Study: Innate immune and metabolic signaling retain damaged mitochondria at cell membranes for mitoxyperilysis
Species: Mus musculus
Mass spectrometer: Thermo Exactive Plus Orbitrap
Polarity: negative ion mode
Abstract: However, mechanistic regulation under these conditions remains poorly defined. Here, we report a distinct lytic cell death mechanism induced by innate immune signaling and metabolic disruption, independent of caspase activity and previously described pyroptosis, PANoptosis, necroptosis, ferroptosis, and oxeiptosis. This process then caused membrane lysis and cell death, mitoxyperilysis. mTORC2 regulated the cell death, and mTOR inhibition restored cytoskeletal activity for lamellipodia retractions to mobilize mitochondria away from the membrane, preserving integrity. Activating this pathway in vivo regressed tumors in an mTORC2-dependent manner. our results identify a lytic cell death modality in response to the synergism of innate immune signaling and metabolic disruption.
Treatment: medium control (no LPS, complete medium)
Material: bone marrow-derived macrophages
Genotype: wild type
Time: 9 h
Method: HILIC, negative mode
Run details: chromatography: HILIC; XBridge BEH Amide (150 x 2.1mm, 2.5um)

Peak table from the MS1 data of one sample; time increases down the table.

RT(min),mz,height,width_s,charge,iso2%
11.08,112.015,1.1e5,17,-,-
11.08,163.040,7.5e4,30,-,-
11.08,896.592,7.4e4,7,-,-
11.08,222.077,5.9e4,10,-,-
11.08,277.119,4.0e4,20,-,-
11.08,297.243,3.5e4,114,-,-
11.12,188.093,7.0e5,22,-,-
11.12,466.294,2.8e5,10,-,-
11.12,466.330,1.8e5,10,-,-
11.12,394.144,1.5e5,12,-,-
11.12,430.121,1.2e5,10,-,-
11.12,514.306,9.9e4,10,-,-
11.12,476.278,9.2e4,20,-,-
11.12,210.044,5.6e4,35,-,-
11.12,432.118,3.7e4,15,-,-
11.16,502.270,6.0e5,7,1,32
11.16,465.181,1.6e5,12,-,-
11.16,353.118,1.0e5,20,-,-
11.16,501.158,9.4e4,10,-,-
11.16,431.197,4.3e4,10,-,-
11.16,367.133,4.0e4,37,-,-
11.16,261.055,3.3e4,25,-,-
11.16,389.094,3.3e4,12,-,-
11.16,390.170,3.2e4,10,-,-
11.16,135.020,2.7e4,116,-,-
11.20,265.037,4.7e4,71,-,-
11.20,449.135,4.1e4,10,-,-
11.25,438.299,2.0e5,7,-,-
11.25,450.263,1.4e5,12,-,-
11.25,568.269,1.0e5,17,-,-
11.25,119.947,4.8e4,62,-,-
11.25,184.098,4.3e4,50,-,-
11.25,191.054,4.0e4,10,-,-
11.29,197.808,8.8e5,20,-,-
11.29,556.318,8.0e5,10,1,27
11.29,195.811,6.3e5,20,-,-
11.29,199.805,3.9e5,20,-,-
11.29,158.847,2.9e5,20,-,-
11.29,623.322,2.6e5,12,1,-
11.29,153.869,7.9e4,59,-,-
